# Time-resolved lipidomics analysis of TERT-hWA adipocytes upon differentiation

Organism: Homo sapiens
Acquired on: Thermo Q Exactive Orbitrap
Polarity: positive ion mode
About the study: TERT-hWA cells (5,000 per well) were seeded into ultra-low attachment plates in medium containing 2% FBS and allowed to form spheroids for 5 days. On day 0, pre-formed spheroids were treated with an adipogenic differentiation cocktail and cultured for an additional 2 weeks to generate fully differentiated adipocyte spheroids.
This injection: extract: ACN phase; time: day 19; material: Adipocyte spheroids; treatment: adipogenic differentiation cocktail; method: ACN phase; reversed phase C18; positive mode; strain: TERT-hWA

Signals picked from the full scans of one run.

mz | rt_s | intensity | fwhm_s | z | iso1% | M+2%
514.8765 | 1157 | 6.7e4 | 704 | - | - | -
309.2838 | 1157 | 4.5e4 | 40 | - | - | -
279.1211 | 1160 | 4.7e4 | 74 | - | - | -
300.1139 | 1160 | 4.6e4 | 24 | - | - | -
300.2539 | 1160 | 4.3e4 | 16 | - | - | -
672.5268 | 1160 | 4.1e4 | 24 | - | - | -
258.2070 | 1162 | 4.9e4 | 40 | - | - | -
697.8503 | 1162 | 4.3e4 | 16 | - | - | -
585.4776 | 1162 | 3.9e4 | 16 | - | - | -
867.6849 | 1165 | 1.5e5 | 16 | 1 | 63 | -
329.2303 | 1168 | 6.3e4 | 695 | - | - | -
1032.7739 | 1168 | 5.9e4 | 130 | - | - | -
375.2145 | 1168 | 5.8e4 | 274 | - | - | -
538.8007 | 1168 | 4.3e4 | 11 | - | - | -
555.1774 | 1168 | 4.0e4 | 27 | - | - | -
355.1734 | 1168 | 3.8e4 | 21 | - | - | -
274.1714 | 1170 | 6.1e4 | 644 | - | - | -
336.2385 | 1170 | 3.8e4 | 27 | - | - | -
286.2017 | 1173 | 5.6e4 | 496 | - | - | -
326.2543 | 1173 | 4.7e4 | 64 | - | - | -
319.2847 | 1173 | 4.6e4 | 88 | - | - | -
448.3507 | 1173 | 4.4e4 | 16 | - | - | -
820.7785 | 1176 | 6.5e4 | 415 | - | - | -
350.2179 | 1176 | 4.6e4 | 135 | - | - | -
432.9191 | 1176 | 4.5e4 | 66 | - | - | -
353.1939 | 1176 | 4.4e4 | 19 | - | - | -
389.3465 | 1178 | 5.7e4 | 135 | - | - | -
601.4724 | 1178 | 4.6e4 | 48 | - | - | -
257.1749 | 1178 | 4.4e4 | 72 | - | - | -
705.5837 | 1181 | 1.8e5 | 21 | 1 | 50 | -
898.7897 | 1181 | 1.2e5 | 19 | 1 | 63 | -
903.7420 | 1181 | 1.1e5 | 16 | 1 | 78 | -
700.6284 | 1181 | 1.1e5 | 21 | - | - | -
762.8210 | 1181 | 7.9e4 | 861 | - | - | -
373.2206 | 1181 | 4.9e4 | 21 | - | - | -
321.2058 | 1181 | 4.3e4 | 74 | - | - | -
765.5786 | 1184 | 4.5e4 | 80 | - | - | -
582.8631 | 1184 | 4.3e4 | 13 | - | - | -
283.1756 | 1184 | 4.1e4 | 69 | - | - | -
300.1138 | 1186 | 5.6e4 | 80 | - | - | -
536.8036 | 1186 | 4.8e4 | 154 | - | - | -
328.2485 | 1186 | 4.6e4 | 141 | - | - | -
703.8674 | 1186 | 4.5e4 | 21 | - | - | -
872.7711 | 1189 | 1.4e5 | 19 | 1 | 54 | -
877.7269 | 1189 | 1.2e5 | 32 | 1 | 61 | -
613.1844 | 1189 | 4.3e4 | 27 | - | - | -
341.2671 | 1189 | 4.3e4 | 32 | - | - | -
768.7093 | 1192 | 1.3e5 | 16 | 1 | 53 | -
773.6646 | 1192 | 1.1e5 | 16 | 1 | 61 | -
332.9160 | 1192 | 6.4e4 | 569 | - | - | -
628.1943 | 1192 | 5.0e4 | 61 | - | - | -
439.8726 | 1192 | 4.6e4 | 16 | - | - | -
363.9303 | 1194 | 1.1e5 | 860 | - | - | -
964.7862 | 1194 | 8.4e4 | 505 | - | - | -
399.2004 | 1194 | 4.8e4 | 51 | - | - | -
585.4778 | 1194 | 4.5e4 | 19 | - | - | -
427.8472 | 1197 | 4.6e4 | 48 | - | - | -
381.3415 | 1197 | 4.5e4 | 40 | - | - | -
279.1210 | 1200 | 4.5e4 | 16 | - | - | -
315.1500 | 1200 | 4.4e4 | 43 | - | - | -
468.8907 | 1202 | 5.9e4 | 453 | - | - | -
672.5267 | 1202 | 4.8e4 | 67 | - | - | -
286.1653 | 1202 | 4.3e4 | 16 | - | - | -
833.2431 | 1202 | 4.0e4 | 27 | - | - | -
803.5446 | 1205 | 4.7e4 | 35 | - | - | -
285.9650 | 1205 | 4.4e4 | 27 | - | - | -
273.1390 | 1205 | 4.2e4 | 21 | - | - | -
286.2745 | 1205 | 4.2e4 | 24 | - | - | -
263.1631 | 1205 | 3.9e4 | 30 | - | - | -
319.2847 | 1207 | 4.7e4 | 19 | - | - | -
536.8787 | 1207 | 4.0e4 | 35 | - | - | -
626.8455 | 1210 | 1.2e5 | 898 | - | - | -
334.2228 | 1210 | 5.0e4 | 40 | - | - | -
688.5217 | 1210 | 4.8e4 | 24 | - | - | -
265.1051 | 1210 | 4.6e4 | 27 | - | - | -
538.1463 | 1210 | 3.8e4 | 35 | - | - | -
431.2381 | 1213 | 5.1e4 | 37 | - | - | -
309.2838 | 1213 | 5.0e4 | 53 | - | - | -
289.1776 | 1213 | 4.9e4 | 45 | - | - | -
954.7571 | 1213 | 4.7e4 | 75 | - | - | -
346.0321 | 1213 | 4.1e4 | 43 | - | - | -
464.2937 | 1213 | 3.9e4 | 24 | - | - | -
855.8287 | 1216 | 5.1e4 | 30 | - | - | -
322.2956 | 1216 | 4.7e4 | 101 | - | - | -
322.2228 | 1216 | 4.6e4 | 24 | - | - | -
651.8676 | 1218 | 1.1e5 | 858 | - | - | -
709.8262 | 1218 | 8.1e4 | 917 | - | - | -
752.7916 | 1218 | 7.3e4 | 864 | - | - | -
427.2463 | 1218 | 4.7e4 | 27 | - | - | -
697.8509 | 1218 | 4.6e4 | 13 | - | - | -
344.0351 | 1218 | 4.5e4 | 117 | - | - | -
610.6258 | 1221 | 4.7e4 | 38 | - | - | -
300.2538 | 1221 | 4.7e4 | 67 | - | - | -
563.8222 | 1221 | 4.4e4 | 30 | - | - | -
682.8072 | 1224 | 1.2e5 | 877 | - | - | -
456.2305 | 1224 | 5.6e4 | 301 | - | - | -
489.8769 | 1224 | 4.9e4 | 69 | - | - | -
701.4095 | 1224 | 4.7e4 | 53 | - | - | -
310.9133 | 1226 | 7.1e4 | 638 | - | - | -
298.2458 | 1226 | 5.1e4 | 38 | - | - | -
357.2041 | 1226 | 5.1e4 | 53 | - | - | -
274.1886 | 1226 | 4.9e4 | 80 | - | - | -
409.2722 | 1226 | 4.9e4 | 56 | - | - | -
448.3508 | 1226 | 4.8e4 | 43 | - | - | -
913.7884 | 1226 | 4.4e4 | 37 | - | - | -
604.7909 | 1229 | 4.8e4 | 27 | - | - | -
693.8373 | 1229 | 4.5e4 | 29 | - | - | -
252.2174 | 1232 | 5.0e4 | 64 | - | - | -
304.2125 | 1232 | 4.7e4 | 64 | - | - | -
905.7576 | 1234 | 2.0e5 | 21 | 1 | 66 | -
900.8034 | 1234 | 1.9e5 | 16 | 1 | 58 | 30
276.1810 | 1234 | 4.8e4 | 301 | - | - | -
291.1936 | 1234 | 4.3e4 | 128 | - | - | -
876.7995 | 1237 | 1.5e5 | 21 | 1 | 59 | -
694.8333 | 1237 | 9.2e4 | 736 | - | - | -
845.8010 | 1237 | 5.0e4 | 109 | - | - | -
353.1939 | 1237 | 4.9e4 | 141 | - | - | -
463.1315 | 1237 | 4.6e4 | 35 | - | - | -
379.2531 | 1240 | 5.5e4 | 43 | - | - | -
385.2928 | 1240 | 4.5e4 | 37 | - | - | -
538.8006 | 1242 | 4.3e4 | 40 | - | - | -
558.8579 | 1245 | 1.5e5 | 914 | - | - | -
895.7174 | 1245 | 9.4e4 | 35 | - | - | -
273.1390 | 1245 | 4.6e4 | 24 | - | - | -
851.7858 | 1248 | 8.8e4 | 21 | - | - | -
1032.7740 | 1248 | 5.9e4 | 64 | - | - | -
735.5399 | 1250 | 9.0e4 | 19 | - | - | -
305.1723 | 1250 | 4.7e4 | 101 | - | - | -
420.2602 | 1253 | 5.3e4 | 83 | - | - | -
538.1463 | 1253 | 4.7e4 | 35 | - | - | -
283.1756 | 1256 | 4.3e4 | 37 | - | - | -
838.8396 | 1258 | 1.5e5 | 810 | - | - | -
278.2694 | 1258 | 6.4e4 | 630 | - | - | -
310.2005 | 1258 | 5.6e4 | 37 | - | - | -
285.2428 | 1258 | 5.5e4 | 237 | - | - | -
436.8713 | 1258 | 4.8e4 | 16 | - | - | -
567.8928 | 1261 | 7.4e4 | 834 | - | - | -
830.8085 | 1261 | 6.0e4 | 405 | - | - | -
427.8472 | 1261 | 4.9e4 | 61 | - | - | -
286.2745 | 1261 | 4.8e4 | 27 | - | - | -
321.2405 | 1261 | 4.6e4 | 56 | - | - | -
684.8042 | 1264 | 8.7e4 | 866 | - | - | -
326.2544 | 1266 | 4.8e4 | 64 | - | - | -
803.5445 | 1266 | 4.5e4 | 16 | - | - | -
606.7882 | 1266 | 4.4e4 | 40 | - | - | -
330.2641 | 1266 | 4.2e4 | 35 | - | - | -
311.2949 | 1269 | 4.6e4 | 21 | - | - | -
750.5596 | 1269 | 4.5e4 | 37 | - | - | -
777.8136 | 1272 | 6.6e4 | 845 | - | - | -
601.4723 | 1272 | 4.4e4 | 21 | - | - | -
507.8602 | 1272 | 4.3e4 | 21 | - | - | -
268.1547 | 1274 | 5.2e4 | 171 | - | - | -
291.1569 | 1274 | 4.6e4 | 35 | - | - | -
392.2288 | 1274 | 4.4e4 | 37 | - | - | -
538.8005 | 1277 | 5.2e4 | 19 | - | - | -
287.9619 | 1277 | 4.8e4 | 21 | - | - | -
285.1692 | 1277 | 4.4e4 | 21 | - | - | -
252.2173 | 1277 | 4.3e4 | 24 | - | - | -
334.2229 | 1280 | 5.1e4 | 32 | - | - | -
341.0938 | 1280 | 4.9e4 | 85 | - | - | -
309.2838 | 1280 | 4.8e4 | 51 | - | - | -
429.3194 | 1280 | 4.7e4 | 21 | - | - | -
330.1702 | 1288 | 6.1e4 | 186 | - | - | -
276.2174 | 1288 | 5.7e4 | 598 | - | - | -
349.2369 | 1288 | 5.2e4 | 61 | - | - | -
297.2793 | 1288 | 5.0e4 | 48 | - | - | -
923.7474 | 1290 | 7.9e4 | 19 | - | - | -
924.7507 | 1290 | 7.8e4 | 11 | - | - | -
810.7530 | 1290 | 6.7e4 | 69 | - | - | -
300.1138 | 1290 | 5.0e4 | 75 | - | - | -
286.1653 | 1290 | 4.7e4 | 32 | - | - | -
709.5162 | 1290 | 4.6e4 | 48 | - | - | -
379.2529 | 1290 | 4.5e4 | 19 | - | - | -
563.3707 | 1293 | 5.0e4 | 32 | - | - | -
672.5263 | 1293 | 4.6e4 | 27 | - | - | -
344.0353 | 1293 | 4.5e4 | 50 | - | - | -
615.5806 | 1293 | 4.4e4 | 21 | - | - | -
845.8006 | 1295 | 5.4e4 | 56 | - | - | -
321.2057 | 1295 | 4.4e4 | 40 | - | - | -
376.0603 | 1295 | 4.0e4 | 37 | - | - | -
897.7316 | 1298 | 1.6e5 | 19 | 1 | 68 | -
499.9056 | 1298 | 9.0e4 | 911 | - | - | -
288.2255 | 1298 | 5.7e4 | 56 | - | - | -
374.3269 | 1298 | 4.9e4 | 29 | - | - | -
326.2544 | 1298 | 4.8e4 | 24 | - | - | -
306.9436 | 1298 | 4.7e4 | 16 | - | - | -
492.4422 | 1301 | 5.4e4 | 29 | - | - | -
381.3412 | 1301 | 4.4e4 | 64 | - | - | -
300.2538 | 1303 | 5.6e4 | 61 | - | - | -
954.7567 | 1303 | 4.8e4 | 19 | - | - | -
538.1460 | 1306 | 4.1e4 | 24 | - | - | -
871.7160 | 1309 | 1.4e5 | 16 | 1 | 54 | -
906.8269 | 1309 | 9.3e4 | 813 | - | - | -
304.2124 | 1309 | 4.8e4 | 66 | - | - | -
761.8244 | 1309 | 4.5e4 | 24 | - | - | -
327.3820 | 1311 | 5.5e4 | 274 | - | - | -
377.2689 | 1311 | 4.7e4 | 58 | - | - | -
287.9618 | 1314 | 5.2e4 | 27 | - | - | -
289.1414 | 1314 | 5.1e4 | 32 | - | - | -
399.2004 | 1317 | 5.3e4 | 80 | - | - | -
344.1858 | 1319 | 5.4e4 | 125 | - | - | -
429.3196 | 1319 | 4.6e4 | 19 | - | - | -
693.8365 | 1319 | 4.1e4 | 19 | - | - | -
688.5215 | 1319 | 3.8e4 | 21 | - | - | -
555.1777 | 1322 | 5.0e4 | 27 | - | - | -
295.1898 | 1322 | 5.0e4 | 32 | - | - | -
346.0322 | 1322 | 4.7e4 | 43 | - | - | -
845.7008 | 1325 | 5.9e4 | 11 | - | - | -
400.9032 | 1325 | 5.2e4 | 45 | - | - | -
833.2430 | 1325 | 5.0e4 | 21 | - | - | -
308.9405 | 1325 | 4.8e4 | 11 | - | - | -
252.0507 | 1325 | 4.6e4 | 32 | - | - | -
336.2384 | 1325 | 4.4e4 | 43 | - | - | -
468.8906 | 1325 | 4.3e4 | 32 | - | - | -
489.8767 | 1327 | 4.9e4 | 21 | - | - | -
305.1724 | 1330 | 4.6e4 | 19 | - | - | -
478.9277 | 1330 | 4.4e4 | 37 | - | - | -
422.3270 | 1333 | 1.8e5 | 1006 | - | - | -
513.3718 | 1333 | 8.8e4 | 473 | - | - | -
562.5207 | 1333 | 5.4e4 | 64 | - | - | -
286.1653 | 1333 | 4.7e4 | 24 | - | - | -
1032.7726 | 1333 | 4.6e4 | 29 | - | - | -
322.2955 | 1333 | 4.5e4 | 19 | - | - | -
407.2797 | 1335 | 4.9e4 | 48 | - | - | -
253.1050 | 1335 | 4.9e4 | 37 | - | - | -
273.1391 | 1335 | 4.8e4 | 69 | - | - | -
432.9192 | 1338 | 5.1e4 | 19 | - | - | -
348.2022 | 1338 | 4.7e4 | 45 | - | - | -
399.1786 | 1341 | 6.1e4 | 282 | - | - | -
672.5263 | 1341 | 5.0e4 | 67 | - | - | -
441.2108 | 1343 | 4.6e4 | 43 | - | - | -
341.2670 | 1346 | 4.6e4 | 69 | - | - | -
631.8101 | 1349 | 5.4e4 | 16 | - | - | -
693.8372 | 1349 | 5.1e4 | 35 | - | - | -
538.1462 | 1349 | 4.7e4 | 14 | - | - | -
364.9313 | 1349 | 4.4e4 | 19 | - | - | -
833.2423 | 1349 | 4.1e4 | 16 | - | - | -
665.4615 | 1349 | 4.0e4 | 27 | - | - | -
557.8643 | 1349 | 3.8e4 | 16 | - | - | -
427.2461 | 1351 | 5.6e4 | 117 | - | - | -
563.8224 | 1351 | 5.1e4 | 91 | - | - | -
628.1942 | 1351 | 5.0e4 | 72 | - | - | -
421.8891 | 1351 | 4.8e4 | 72 | - | - | -
316.2123 | 1354 | 6.2e4 | 476 | - | - | -
301.1633 | 1354 | 6.1e4 | 112 | - | - | -
409.2721 | 1354 | 4.2e4 | 67 | - | - | -
765.5786 | 1357 | 6.2e4 | 149 | - | - | -
286.2745 | 1357 | 4.9e4 | 80 | - | - | -
286.1654 | 1357 | 4.1e4 | 27 | - | - | -
641.8387 | 1360 | 8.8e4 | 927 | - | - | -
830.8088 | 1360 | 5.7e4 | 109 | - | - | -
330.2641 | 1360 | 5.1e4 | 29 | - | - | -
625.8498 | 1360 | 4.2e4 | 19 | - | - | -
750.5595 | 1362 | 5.1e4 | 56 | - | - | -
408.2314 | 1362 | 4.2e4 | 26 | - | - | -
904.8338 | 1365 | 8.7e4 | 37 | 1 | 70 | -
344.0352 | 1365 | 5.1e4 | 40 | - | - | -
291.1937 | 1365 | 4.9e4 | 59 | - | - | -
464.2937 | 1367 | 5.9e4 | 128 | - | - | -
555.1775 | 1367 | 5.7e4 | 72 | - | - | -
257.1749 | 1367 | 4.3e4 | 32 | - | - | -
263.1254 | 1367 | 4.0e4 | 19 | - | - | -
750.7947 | 1370 | 1.1e5 | 879 | - | - | -
283.1755 | 1370 | 5.4e4 | 83 | - | - | -
322.2956 | 1370 | 5.1e4 | 34 | - | - | -
439.8726 | 1370 | 5.0e4 | 40 | - | - | -
353.1575 | 1373 | 5.9e4 | 224 | - | - | -
604.7907 | 1373 | 5.8e4 | 59 | - | - | -
341.2671 | 1373 | 4.5e4 | 16 | - | - | -
353.2299 | 1373 | 4.2e4 | 37 | - | - | -
909.7895 | 1375 | 8.4e4 | 40 | - | - | -
263.0819 | 1375 | 5.9e4 | 26 | - | - | -
400.2975 | 1375 | 5.0e4 | 43 | - | - | -
334.2954 | 1375 | 4.7e4 | 21 | - | - | -
613.1839 | 1375 | 4.2e4 | 16 | - | - | -
392.2289 | 1378 | 5.5e4 | 136 | - | - | -
606.7878 | 1378 | 4.6e4 | 16 | - | - | -
295.1900 | 1378 | 4.4e4 | 29 | - | - | -
405.2640 | 1378 | 4.1e4 | 13 | - | - | -
276.2618 | 1381 | 3.9e4 | 27 | - | - | -
538.8006 | 1383 | 5.8e4 | 186 | - | - | -
538.1642 | 1383 | 5.4e4 | 152 | - | - | -
818.7820 | 1386 | 8.0e4 | 861 | - | - | -
258.2069 | 1386 | 5.0e4 | 50 | - | - | -
377.2691 | 1389 | 4.7e4 | 34 | - | - | -
305.2455 | 1391 | 7.5e4 | 691 | - | - | -
267.2321 | 1391 | 5.6e4 | 90 | - | - | -
448.3509 | 1391 | 5.1e4 | 162 | - | - | -
750.5597 | 1394 | 4.9e4 | 37 | - | - | -
281.2109 | 1394 | 4.4e4 | 19 | - | - | -
463.1315 | 1394 | 4.3e4 | 53 | - | - | -
672.7783 | 1394 | 4.2e4 | 29 | - | - | -
269.0746 | 1397 | 6.2e4 | 940 | - | - | -
495.8346 | 1397 | 5.6e4 | 260 | - | - | -
283.9733 | 1397 | 5.0e4 | 53 | - | - | -
594.6027 | 1397 | 4.0e4 | 16 | - | - | -
391.2583 | 1399 | 4.5e4 | 27 | - | - | -
369.2978 | 1399 | 4.5e4 | 24 | - | - | -
346.0321 | 1399 | 4.4e4 | 34 | - | - | -
638.6569 | 1399 | 4.3e4 | 21 | - | - | -
330.2641 | 1399 | 4.1e4 | 16 | - | - | -
432.9188 | 1399 | 4.1e4 | 29 | - | - | -
488.9564 | 1402 | 7.7e4 | 630 | - | - | -
300.1138 | 1402 | 4.3e4 | 21 | - | - | -
252.2173 | 1405 | 4.8e4 | 40 | - | - | -
348.2023 | 1405 | 4.4e4 | 16 | - | - | -
371.8851 | 1405 | 4.1e4 | 40 | - | - | -
380.2286 | 1407 | 4.8e4 | 19 | - | - | -
427.2462 | 1407 | 4.6e4 | 40 | - | - | -
286.1652 | 1410 | 4.4e4 | 32 | - | - | -
409.2722 | 1413 | 5.6e4 | 24 | - | - | -
974.8159 | 1413 | 4.7e4 | 40 | - | - | -
674.7754 | 1413 | 4.7e4 | 21 | - | - | -
563.3708 | 1415 | 5.7e4 | 66 | - | - | -
613.1840 | 1415 | 5.1e4 | 82 | - | - | -
367.2104 | 1415 | 4.9e4 | 69 | - | - | -
672.5265 | 1415 | 4.8e4 | 24 | - | - | -
601.4723 | 1415 | 4.8e4 | 48 | - | - | -
283.1756 | 1418 | 5.3e4 | 72 | - | - | -
327.3819 | 1418 | 4.9e4 | 42 | - | - | -
457.3506 | 1418 | 4.8e4 | 21 | - | - | -
563.8221 | 1418 | 4.6e4 | 27 | - | - | -
253.1050 | 1421 | 5.5e4 | 85 | - | - | -
334.2953 | 1421 | 4.6e4 | 61 | - | - | -
568.3249 | 1421 | 3.9e4 | 21 | - | - | -
307.1520 | 1423 | 4.6e4 | 24 | - | - | -
688.5216 | 1423 | 4.0e4 | 19 | - | - | -
295.9428 | 1426 | 5.7e4 | 21 | - | - | -
456.2305 | 1426 | 5.3e4 | 101 | - | - | -
429.3194 | 1426 | 5.1e4 | 93 | - | - | -
252.0508 | 1429 | 4.9e4 | 24 | - | - | -
334.2228 | 1429 | 4.2e4 | 29 | - | - | -
378.3215 | 1429 | 4.2e4 | 37 | - | - | -
374.3271 | 1431 | 5.1e4 | 42 | - | - | -
268.1993 | 1431 | 4.3e4 | 32 | - | - | -
334.3318 | 1434 | 5.3e4 | 90 | - | - | -
300.2537 | 1434 | 4.8e4 | 24 | - | - | -
585.4771 | 1434 | 4.4e4 | 40 | - | - | -
635.8806 | 1434 | 4.4e4 | 34 | - | - | -
556.9443 | 1436 | 6.3e4 | 489 | - | - | -
301.1637 | 1439 | 6.0e4 | 50 | - | - | -
291.1937 | 1439 | 4.9e4 | 50 | - | - | -
281.2109 | 1439 | 3.8e4 | 29 | - | - | -
353.1941 | 1442 | 5.6e4 | 74 | - | - | -
421.8889 | 1442 | 5.3e4 | 21 | - | - | -
406.2808 | 1444 | 5.4e4 | 72 | - | - | -
330.2641 | 1444 | 4.9e4 | 40 | - | - | -
286.2745 | 1444 | 4.9e4 | 27 | - | - | -
369.2978 | 1444 | 4.6e4 | 24 | - | - | -
279.1938 | 1444 | 4.4e4 | 27 | - | - | -
263.1629 | 1444 | 4.1e4 | 58 | - | - | -
310.2006 | 1447 | 6.2e4 | 181 | - | - | -
297.2793 | 1447 | 5.6e4 | 58 | - | - | -
309.2839 | 1450 | 5.2e4 | 181 | - | - | -
339.1784 | 1450 | 5.0e4 | 72 | - | - | -
273.1390 | 1450 | 4.8e4 | 21 | - | - | -
391.2583 | 1452 | 4.6e4 | 61 | - | - | -
341.2671 | 1452 | 4.5e4 | 42 | - | - | -
297.2057 | 1452 | 4.1e4 | 27 | - | - | -
276.2174 | 1455 | 6.0e4 | 189 | - | - | -
470.8126 | 1455 | 5.9e4 | 260 | - | - | -
268.1547 | 1455 | 5.3e4 | 19 | - | - | -
750.5597 | 1455 | 5.2e4 | 80 | - | - | -
489.8768 | 1455 | 5.0e4 | 16 | - | - | -
304.2124 | 1455 | 4.7e4 | 48 | - | - | -
555.4666 | 1455 | 4.3e4 | 29 | - | - | -
431.9180 | 1458 | 1.1e5 | 909 | - | - | -
295.9428 | 1458 | 5.7e4 | 34 | - | - | -
490.8701 | 1460 | 1.9e5 | 917 | - | - | -
462.1472 | 1460 | 7.4e4 | 173 | - | - | -
439.8726 | 1460 | 5.9e4 | 122 | - | - | -
381.3414 | 1460 | 5.7e4 | 40 | - | - | -
263.0820 | 1460 | 4.5e4 | 21 | - | - | -
306.2643 | 1460 | 4.1e4 | 24 | - | - | -
538.1463 | 1463 | 5.6e4 | 127 | - | - | -
374.3271 | 1463 | 5.5e4 | 21 | - | - | -
514.8763 | 1463 | 4.6e4 | 64 | - | - | -
319.2846 | 1468 | 5.4e4 | 178 | - | - | -
322.2954 | 1468 | 5.3e4 | 21 | - | - | -
367.2103 | 1468 | 5.0e4 | 24 | - | - | -
635.8805 | 1468 | 4.7e4 | 69 | - | - | -
380.2285 | 1468 | 4.6e4 | 45 | - | - | -
787.8421 | 1471 | 6.2e4 | 753 | - | - | -
352.2340 | 1471 | 5.3e4 | 96 | - | - | -
298.2459 | 1474 | 5.5e4 | 226 | - | - | -
601.4720 | 1474 | 5.2e4 | 21 | - | - | -
375.2142 | 1474 | 4.5e4 | 19 | - | - | -
719.8550 | 1476 | 9.1e4 | 834 | - | - | -
300.2537 | 1476 | 4.3e4 | 16 | - | - | -
369.2976 | 1476 | 4.3e4 | 21 | - | - | -
672.5262 | 1479 | 5.2e4 | 24 | - | - | -
357.2038 | 1479 | 4.7e4 | 61 | - | - | -
563.8224 | 1482 | 5.0e4 | 98 | - | - | -
286.1653 | 1482 | 4.5e4 | 32 | - | - | -
326.2544 | 1484 | 6.0e4 | 48 | - | - | -
886.7684 | 1484 | 5.3e4 | 77 | - | - | -
276.2620 | 1484 | 4.3e4 | 32 | - | - | -
261.1313 | 1487 | 6.6e4 | 654 | - | - | -
267.2321 | 1487 | 6.1e4 | 93 | - | - | -
407.2797 | 1487 | 5.5e4 | 114 | - | - | -
